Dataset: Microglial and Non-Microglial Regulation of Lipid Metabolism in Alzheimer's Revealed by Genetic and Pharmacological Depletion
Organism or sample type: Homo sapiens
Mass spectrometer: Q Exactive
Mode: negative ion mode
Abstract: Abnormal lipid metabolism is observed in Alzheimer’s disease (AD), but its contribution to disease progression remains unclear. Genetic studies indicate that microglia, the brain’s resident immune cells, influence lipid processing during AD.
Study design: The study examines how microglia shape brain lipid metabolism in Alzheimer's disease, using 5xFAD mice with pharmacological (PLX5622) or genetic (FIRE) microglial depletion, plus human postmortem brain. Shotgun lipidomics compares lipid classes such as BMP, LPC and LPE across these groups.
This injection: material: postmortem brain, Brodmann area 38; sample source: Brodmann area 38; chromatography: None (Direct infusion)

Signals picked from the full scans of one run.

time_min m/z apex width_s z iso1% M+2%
3.24 597.423 2.2e5 27 - - -
3.27 585.307 1.1e5 22 - - -
3.27 885.589 8.4e4 7 - - -
3.27 889.554 8.1e4 7 - - -
3.28 567.431 5.1e5 29 - - -
3.28 581.289 1.4e5 27 - - -
3.28 678.459 1.0e5 6 - - -
3.28 844.556 8.9e4 7 - - -
3.30 693.439 9.8e4 9 - - -
3.30 660.443 8.8e4 12 - - -
3.30 775.526 7.8e4 11 - - -
3.31 792.546 2.5e5 9 - - -
3.34 850.550 2.0e5 15 - - -
3.36 774.523 1.2e5 9 - - -
3.38 781.528 7.8e4 22 - - -
3.38 810.558 1.4e5 10 - - -
3.38 833.696 8.7e4 4 - - -
3.39 699.472 9.8e4 17 - - -
3.39 780.523 9.4e4 10 - - -
3.39 926.419 7.7e4 5 - - -
3.40 563.498 9.5e4 13 - - -
3.41 709.336 7.8e4 28 - - -
3.42 731.500 7.9e4 12 - - -
3.44 841.572 2.9e5 19 - - -
3.44 792.547 2.7e5 9 1 73 -
3.44 850.549 2.2e5 8 - - -
3.44 678.398 1.1e5 10 - - -
3.44 753.487 9.7e4 12 - - -
3.44 694.950 8.4e4 15 - - -
3.44 772.543 8.3e4 23 - - -
3.49 678.458 9.2e4 2 - - -
3.50 643.442 1.1e5 8 - - -
3.50 918.654 8.9e4 7 - - -
3.57 792.546 2.3e5 3 - - -
3.57 752.507 8.6e4 5 - - -
3.57 882.842 8.3e4 23 - - -
3.57 780.524 7.8e4 6 - - -
3.62 678.458 1.0e5 5 - - -
3.63 774.523 1.1e5 10 - - -
3.64 699.974 8.6e4 19 - - -
3.66 792.546 2.2e5 5 - - -
3.67 915.489 8.6e4 10 - - -
3.68 595.883 1.0e5 24 - - -
3.68 700.478 8.2e4 4 - - -
3.69 580.358 9.7e4 6 - - -
3.70 786.559 9.9e4 23 - - -
3.72 792.546 2.1e5 5 - - -
3.72 617.867 1.0e5 13 - - -
3.72 809.566 9.0e4 15 - - -
3.72 607.380 8.2e4 10 - - -
3.78 728.554 1.1e5 36 - - -
3.78 753.488 1.0e5 17 - - -
3.78 915.579 7.7e4 6 - - -
3.79 792.547 2.7e5 13 - - -
3.79 752.004 1.8e5 15 - - -
3.79 762.996 1.0e5 14 - - -
3.79 678.459 1.1e5 15 - - -
3.80 902.595 7.9e4 11 - - -
3.81 810.559 1.4e5 7 - - -
3.81 892.636 8.4e4 13 - - -
3.81 577.257 7.9e4 8 - - -
3.82 567.530 1.5e5 9 - - -
3.82 730.496 1.4e5 24 - - -
3.82 838.585 1.3e5 19 - - -
3.82 721.495 1.0e5 13 - - -
3.82 796.511 8.8e4 20 - - -
3.82 684.436 7.9e4 6 - - -
3.83 850.548 2.1e5 21 - - -
3.83 834.480 1.3e5 17 - - -
3.83 915.489 1.0e5 8 - - -
3.83 566.518 1.0e5 8 - - -
3.84 582.374 8.4e4 2 - - -
3.86 824.655 7.7e4 14 - - -
3.88 866.512 7.9e4 5 - - -
3.89 613.381 8.3e4 4 - - -
3.93 731.499 7.9e4 5 - - -
